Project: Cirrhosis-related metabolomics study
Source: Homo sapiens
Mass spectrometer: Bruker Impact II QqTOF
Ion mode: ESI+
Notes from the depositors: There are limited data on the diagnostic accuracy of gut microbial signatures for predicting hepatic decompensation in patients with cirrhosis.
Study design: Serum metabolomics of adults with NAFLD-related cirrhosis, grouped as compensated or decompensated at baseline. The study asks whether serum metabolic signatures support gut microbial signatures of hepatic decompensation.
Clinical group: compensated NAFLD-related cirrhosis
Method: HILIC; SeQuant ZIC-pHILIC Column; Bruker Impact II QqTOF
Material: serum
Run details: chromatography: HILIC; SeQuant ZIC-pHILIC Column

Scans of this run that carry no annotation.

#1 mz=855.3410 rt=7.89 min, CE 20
{"peak_mz": [402.1878],
 "RelativeIntensity": [100.0]}

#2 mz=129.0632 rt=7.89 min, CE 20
{"peak_mz": [85.0494, 84.0447],
 "RelativeIntensity": [3.5, 100.0]}

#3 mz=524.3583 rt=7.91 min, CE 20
{"peak_mz": [522.3573, 506.3626, 258.1088, 185.0761, 184.0724, 105.1104, 104.1074, 86.0965],
 "RelativeIntensity": [32.1, 7.4, 2.1, 6.0, 100.0, 4.3, 81.6, 4.0]}

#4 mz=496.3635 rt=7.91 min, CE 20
{"peak_mz": [478.3313, 313.2747, 258.1099, 185.0756, 184.0724, 105.1108, 104.1076, 86.0967],
 "RelativeIntensity": [7.3, 2.1, 2.2, 5.4, 100.0, 4.7, 78.6, 4.0]}

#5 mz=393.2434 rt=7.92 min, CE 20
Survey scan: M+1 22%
{"peak_mz": [155.0097],
 "RelativeIntensity": [100.0]}

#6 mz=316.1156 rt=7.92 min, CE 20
{"peak_mz": [187.0701, 130.0488, 84.0447, 76.0394],
 "RelativeIntensity": [100.0, 20.9, 54.0, 25.4]}

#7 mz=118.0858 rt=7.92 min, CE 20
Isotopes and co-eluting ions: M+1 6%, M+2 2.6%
{"peak_mz": [118.0858],
 "RelativeIntensity": [100.0]}

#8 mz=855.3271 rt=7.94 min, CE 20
{"peak_mz": [403.1930, 402.1876, 204.0847],
 "RelativeIntensity": [17.7, 100.0, 19.5]}

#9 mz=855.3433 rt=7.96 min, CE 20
{"peak_mz": [855.3350, 564.2441, 403.1935, 402.1873, 204.0862],
 "RelativeIntensity": [28.5, 13.2, 23.5, 100.0, 35.6]}

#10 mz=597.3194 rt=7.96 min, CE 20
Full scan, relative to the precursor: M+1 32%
{"peak_mz": [393.2416, 341.3113, 313.2744, 187.0697, 155.0081],
 "RelativeIntensity": [100.0, 23.3, 48.3, 67.2, 26.0]}

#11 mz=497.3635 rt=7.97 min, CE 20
{"peak_mz": [478.3300, 313.2735, 258.1099, 185.0753, 184.0722, 105.1108, 104.1074, 86.0963],
 "RelativeIntensity": [7.6, 2.2, 2.2, 6.2, 100.0, 4.6, 81.8, 4.0]}

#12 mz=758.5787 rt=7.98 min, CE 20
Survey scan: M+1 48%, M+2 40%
{"peak_mz": [758.5734, 184.0720, 144.1007],
 "RelativeIntensity": [100.0, 82.7, 9.0]}

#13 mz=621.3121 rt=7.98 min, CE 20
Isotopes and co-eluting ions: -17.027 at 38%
{"peak_mz": [419.2562, 417.2430, 339.2898, 337.2758, 263.2375, 187.0702, 155.0099],
 "RelativeIntensity": [74.7, 100.0, 46.8, 83.0, 44.4, 83.5, 35.5]}

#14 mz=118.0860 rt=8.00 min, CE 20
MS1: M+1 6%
{"peak_mz": [118.0861],
 "RelativeIntensity": [100.0]}

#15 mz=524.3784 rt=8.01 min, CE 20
{"peak_mz": [524.3726, 522.3575, 507.3676, 506.3633, 258.1094, 185.0759, 184.0724, 105.1111, 104.1077, 86.0967],
 "RelativeIntensity": [100.0, 21.9, 1.8, 4.9, 1.7, 4.7, 67.2, 2.9, 60.3, 2.8]}

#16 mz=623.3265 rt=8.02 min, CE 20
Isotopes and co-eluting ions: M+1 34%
{"peak_mz": [419.2545, 417.2424, 339.2894, 338.2762, 337.2733, 263.2376, 187.0702, 173.0201, 155.0090],
 "RelativeIntensity": [53.2, 66.1, 39.3, 23.7, 88.7, 36.7, 100.0, 27.1, 70.8]}

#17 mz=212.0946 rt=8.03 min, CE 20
{"peak_mz": [212.0940],
 "RelativeIntensity": [100.0]}

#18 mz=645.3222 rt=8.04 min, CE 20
{"peak_mz": [459.2488, 287.2364, 187.0704],
 "RelativeIntensity": [79.9, 77.3, 100.0]}

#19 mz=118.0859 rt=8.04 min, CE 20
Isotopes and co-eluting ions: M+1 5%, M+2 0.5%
{"peak_mz": [118.0859],
 "RelativeIntensity": [100.0]}

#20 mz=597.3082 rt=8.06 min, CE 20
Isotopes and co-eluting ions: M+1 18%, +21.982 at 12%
{"peak_mz": [597.3114, 394.2452, 393.2411, 314.2785, 313.2757, 187.0703, 155.0090],
 "RelativeIntensity": [12.1, 14.0, 100.0, 15.2, 46.3, 41.7, 29.8]}

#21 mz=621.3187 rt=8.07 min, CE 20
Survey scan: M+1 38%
{"peak_mz": [619.3138, 419.2549, 418.2455, 417.2396, 339.2897, 338.2794, 337.2749, 263.2355, 187.0707, 155.0090],
 "RelativeIntensity": [24.1, 56.8, 28.2, 84.3, 55.4, 27.9, 89.1, 35.8, 100.0, 66.9]}

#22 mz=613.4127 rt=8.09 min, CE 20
{"peak_mz": [497.3454, 496.3397],
 "RelativeIntensity": [26.5, 100.0]}

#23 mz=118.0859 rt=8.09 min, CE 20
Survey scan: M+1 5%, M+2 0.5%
{"peak_mz": [118.0860],
 "RelativeIntensity": [100.0]}

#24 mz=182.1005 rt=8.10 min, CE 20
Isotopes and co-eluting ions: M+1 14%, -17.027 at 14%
{"peak_mz": [69.0336],
 "RelativeIntensity": [100.0]}

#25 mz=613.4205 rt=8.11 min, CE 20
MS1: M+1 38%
{"peak_mz": [613.4208, 497.3443, 496.3406, 104.1072],
 "RelativeIntensity": [43.6, 34.8, 100.0, 13.5]}

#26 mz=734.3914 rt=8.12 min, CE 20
{"peak_mz": [734.3928, 118.0856],
 "RelativeIntensity": [12.0, 100.0]}

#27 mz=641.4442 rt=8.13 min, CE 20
{"peak_mz": [641.4485, 525.3763, 524.3692, 522.3510],
 "RelativeIntensity": [42.7, 34.9, 100.0, 19.6]}

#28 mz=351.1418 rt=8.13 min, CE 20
{"peak_mz": [236.1668, 235.1642, 188.0742, 187.0702, 119.0896, 118.0861, 84.0451, 76.0403],
 "RelativeIntensity": [5.5, 37.2, 3.6, 37.7, 5.2, 100.0, 16.0, 5.9]}

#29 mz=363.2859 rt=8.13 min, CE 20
{"peak_mz": [118.0865],
 "RelativeIntensity": [100.0]}

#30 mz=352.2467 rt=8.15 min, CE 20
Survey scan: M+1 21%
{"peak_mz": [236.1669, 235.1645, 187.0702, 119.0894, 118.0860, 84.0444, 76.0397],
 "RelativeIntensity": [2.7, 34.2, 18.7, 5.4, 100.0, 8.2, 4.9]}
